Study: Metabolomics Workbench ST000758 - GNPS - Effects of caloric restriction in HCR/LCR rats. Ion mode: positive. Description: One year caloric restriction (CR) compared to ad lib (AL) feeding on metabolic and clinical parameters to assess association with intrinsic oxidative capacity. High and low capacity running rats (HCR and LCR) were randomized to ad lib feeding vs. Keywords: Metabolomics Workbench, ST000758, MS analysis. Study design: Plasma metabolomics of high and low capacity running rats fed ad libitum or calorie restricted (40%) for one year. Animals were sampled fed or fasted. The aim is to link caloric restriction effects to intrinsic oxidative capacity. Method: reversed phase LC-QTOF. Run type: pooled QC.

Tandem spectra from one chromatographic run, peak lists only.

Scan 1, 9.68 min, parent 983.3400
980.106|21; 966.248|54; 506.107|67; 505.107|86; 504.110|76;
503.108|52; 432.089|57; 431.088|95; 430.091|100; 429.089|88;
417.036|18; 416.038|17; 415.037|19; 358.069|27; 357.069|62;
356.072|65; 355.071|74; 343.015|25; 342.019|26; 341.019|34;
299.062|20; 295.104|17; 283.050|40; 282.053|50; 281.052|78;
223.083|16; 222.086|21; 221.085|46

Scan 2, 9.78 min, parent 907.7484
907.743|100; 897.689|4; 890.737|2; 872.770|2; 871.673|1;
847.677|2; 847.647|2; 847.622|6; 822.711|1; 822.680|1;
822.639|3; 821.652|1; 806.579|1; 625.544|1; 545.479|1;
504.117|1; 445.376|1; 431.087|2; 430.377|4; 430.087|1;
429.375|5; 429.097|4; 355.070|1; 342.015|1; 341.023|2;
295.112|1; 285.225|1; 59.063|3

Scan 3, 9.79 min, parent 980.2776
980.277|100; 963.730|4; 963.242|1; 947.210|1; 503.107|11;
429.089|11; 415.036|2; 369.122|1; 359.028|1; 355.069|8;
341.018|3; 299.062|1; 295.101|1; 281.052|5; 221.084|2;
207.033|1

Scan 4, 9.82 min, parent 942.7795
939.715|4; 925.729|40; 907.768|7; 647.503|16; 645.486|18;
643.470|7; 625.516|5; 623.502|100; 621.487|88; 605.548|5;
597.486|56; 339.289|7; 337.273|15; 311.244|4; 287.236|4;
285.223|6; 269.228|5; 267.211|4; 201.164|5

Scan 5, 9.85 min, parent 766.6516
764.228|2; 749.664|3; 577.518|61; 551.502|5; 549.487|72;
523.470|14; 521.456|68; 495.440|36; 493.424|100; 467.409|93;
465.391|3; 265.253|2

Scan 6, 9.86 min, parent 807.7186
807.712|100; 805.087|1; 790.699|4; 790.656|1; 772.637|1;
603.529|3; 577.537|2; 575.501|13; 549.485|8; 547.489|1;
547.467|13; 536.483|1; 534.460|3; 525.541|1; 521.454|14;
519.440|13; 512.479|1; 509.442|2; 507.438|1; 504.518|1;
495.443|15; 493.425|10; 257.211|1; 245.222|1; 211.202|1;
185.077|1; 184.073|7; 59.063|7

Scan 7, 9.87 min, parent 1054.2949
1054.293|100; 1050.908|4; 1037.269|17; 1021.236|2; 799.180|2;
725.161|1; 577.125|12; 503.107|30; 489.055|3; 429.088|30;
415.037|9; 400.985|2; 373.080|1; 369.122|6; 359.029|3;
355.070|35; 341.018|10; 326.966|1; 299.062|7; 295.104|9;
281.051|18; 266.999|2; 239.095|2; 225.043|2; 221.085|14;
207.032|3; 149.045|1; 147.066|2

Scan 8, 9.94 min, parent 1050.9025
1050.905|100; 1032.933|5; 1032.899|11; 1015.864|5; 1015.830|14;
1006.697|2; 999.803|16; 999.788|3; 997.640|5; 983.783|12;
937.596|14; 937.568|3; 849.711|4; 823.702|4; 823.667|6;
604.603|2; 200.238|1; 184.074|5; 88.115|2

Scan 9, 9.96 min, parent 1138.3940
1138.384|100; 1103.722|2; 1051.918|2; 102.129|37; 100.113|1

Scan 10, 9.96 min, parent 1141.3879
1141.390|100; 1053.892|11; 103.133|8; 102.129|46

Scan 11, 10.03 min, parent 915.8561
898.757|28; 616.502|5; 604.538|100; 603.536|52; 602.520|8;
601.517|4; 88.114|14

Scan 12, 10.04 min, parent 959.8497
942.790|12; 942.751|15; 942.641|7; 915.748|12; 915.671|82;
901.763|10; 901.717|43; 899.682|24; 899.634|10; 877.716|100;
876.714|15; 875.707|6; 872.749|6; 686.530|5; 663.447|5;
662.521|11; 660.562|11; 638.514|12; 626.523|16; 621.508|5;
612.526|12; 612.481|11; 600.507|5; 575.511|8; 325.213|5;
237.169|4; 102.127|6; 88.115|17

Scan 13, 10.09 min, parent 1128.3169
1128.310|100; 1124.685|5; 1111.287|23; 1095.256|4; 873.198|2;
651.144|6; 577.126|10; 563.073|1; 503.107|23; 489.056|3;
475.001|1; 429.088|35; 415.037|7; 400.984|2; 369.122|8;
359.029|3; 355.069|31; 341.018|10; 299.062|6; 295.103|10;
281.051|15; 266.999|2; 239.096|3; 225.043|2; 221.085|13;
207.033|3; 149.045|1; 147.066|2

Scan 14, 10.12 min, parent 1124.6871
1107.714|12; 1089.861|34; 896.773|73; 846.766|20; 794.696|59;
603.529|9; 577.527|8; 219.179|26; 88.114|100

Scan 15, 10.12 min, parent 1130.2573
1126.682|20; 1113.286|83; 1097.255|13; 653.143|10; 579.125|14;
578.127|10; 577.126|13; 505.107|36; 504.109|29; 503.108|42;
431.088|67; 430.091|67; 429.089|100; 415.037|13; 369.123|17;
357.069|50; 356.072|56; 355.070|94; 342.020|10; 341.019|22;
299.062|15; 296.105|9; 295.104|25; 283.050|13; 282.053|17;
281.052|43; 222.086|13; 221.085|40

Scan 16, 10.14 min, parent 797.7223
797.732|100; 795.175|1; 780.716|2; 608.566|1; 580.524|10;
579.521|9; 578.540|1; 578.516|3; 577.662|1; 554.508|1;
552.496|10; 551.489|9; 550.496|2; 550.472|1; 549.485|1;
526.482|4; 525.476|5; 524.468|15; 523.466|17; 522.459|9;
521.790|1; 521.455|1; 498.449|7; 497.447|11; 496.443|8;
495.438|3; 239.227|1; 211.207|1

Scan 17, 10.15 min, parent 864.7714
861.946|4; 861.922|4; 847.742|21; 847.704|4; 605.550|15;
599.507|12; 591.532|4; 591.487|9; 585.477|7; 584.461|4;
579.526|6; 577.520|97; 575.506|5; 573.474|4; 563.506|6;
561.495|21; 559.475|7; 551.503|52; 549.483|9; 88.113|100

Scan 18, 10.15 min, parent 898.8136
895.873|4; 881.749|100; 863.735|12; 627.523|9; 626.521|6;
625.510|19; 624.506|15; 605.539|5; 604.541|5; 603.524|46;
602.521|44; 601.511|83; 600.506|58; 599.497|59; 598.490|34;
597.485|11; 577.510|46; 576.506|46; 575.501|20; 574.488|4;
551.493|5; 550.493|4; 340.293|4; 339.288|5; 338.278|4;
337.273|3; 288.241|4; 261.222|3

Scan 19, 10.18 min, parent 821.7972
819.101|5; 804.713|8; 786.697|2; 604.538|20; 603.533|7;
578.522|18; 577.517|8; 576.506|88; 575.503|40; 552.508|3;
550.491|40; 549.487|19; 548.475|100; 547.472|56; 524.475|82;
523.472|53; 522.460|52; 521.456|32; 520.444|4; 519.441|2;
263.236|3

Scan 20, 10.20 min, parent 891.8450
888.980|3; 888.933|4; 874.868|5; 874.756|22; 606.564|4;
605.543|3; 604.534|20; 603.539|15; 590.485|4; 587.594|4;
580.537|36; 579.535|16; 578.520|60; 577.518|38; 576.506|9;
575.506|13; 89.118|9; 88.113|100

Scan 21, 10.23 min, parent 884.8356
867.737|45; 866.828|100; 625.517|12; 613.891|4; 613.514|3;
612.886|6; 611.504|12; 603.531|4; 601.517|6; 599.503|24;
597.487|22; 591.535|4; 589.518|39; 587.503|42; 586.589|12;
585.486|22; 581.832|5; 580.826|9; 575.502|13; 563.503|47;
561.487|6; 537.493|4; 339.292|5; 337.274|3; 287.237|3;
264.269|12; 262.252|4; 261.219|3

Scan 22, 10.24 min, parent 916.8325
916.827|100; 913.830|1; 899.868|1; 899.772|4; 617.517|1;
615.503|1; 605.548|18; 603.532|8; 601.519|2; 88.113|26

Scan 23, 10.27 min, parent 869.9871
852.729|52; 787.636|38; 782.593|100; 782.558|62; 768.578|37;
603.536|44; 549.493|94; 523.460|15; 184.075|6

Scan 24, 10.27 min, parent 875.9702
872.969|6; 858.753|72; 840.739|8; 604.527|15; 603.524|15;
602.514|69; 601.509|73; 600.507|36; 599.502|6; 580.528|16;
579.526|21; 578.514|89; 577.510|100; 576.504|74; 575.497|36;
574.490|15; 573.489|3; 264.240|3; 263.235|3; 262.224|2

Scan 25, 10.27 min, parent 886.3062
886.293|100; 877.726|79; 869.767|22; 868.860|9; 868.821|13;
868.747|8; 867.839|71; 627.535|6; 613.907|10; 613.886|34;
601.523|18; 599.505|35; 597.483|7; 590.523|7; 589.521|66;
587.595|14; 587.501|23; 586.590|7; 586.498|7; 582.843|12;
581.839|57; 576.503|6; 575.506|10; 565.510|12; 564.508|28;
563.502|16; 264.267|13; 236.239|5

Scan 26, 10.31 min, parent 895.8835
878.849|31; 878.817|35; 860.707|29; 848.666|23; 808.594|18;
808.559|24; 623.472|12; 608.857|18; 600.605|26; 598.593|55;
597.484|13; 596.574|18; 593.829|15; 592.810|12; 589.509|28;
580.527|26; 579.524|36; 577.515|15; 575.502|60; 563.497|50;
561.486|24; 551.498|78; 537.486|44; 535.462|37; 263.262|12;
116.145|24; 89.117|31; 88.114|100

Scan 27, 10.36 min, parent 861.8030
859.007|4; 844.748|24; 843.831|6; 826.733|5; 604.540|25;
603.537|9; 602.522|71; 601.518|28; 590.523|16; 589.518|9;
588.506|63; 587.503|30; 578.525|7; 577.520|5; 576.507|51;
575.503|27; 574.491|14; 573.489|6; 566.520|6; 565.521|5;
564.508|100; 563.505|57; 562.492|77; 561.488|44; 340.294|3;
339.291|4; 265.255|3; 263.237|3

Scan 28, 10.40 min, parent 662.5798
662.577|18; 645.580|2; 645.550|4; 369.351|100; 367.339|14;
365.319|13; 243.217|3; 161.133|4

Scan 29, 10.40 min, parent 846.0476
828.687|9; 759.582|11; 758.567|100; 575.497|6; 573.481|8;
549.484|28; 548.498|6; 547.460|6; 252.270|4; 184.070|16

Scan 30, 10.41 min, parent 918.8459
918.845|38; 614.896|32; 613.892|100; 612.884|8; 88.114|18
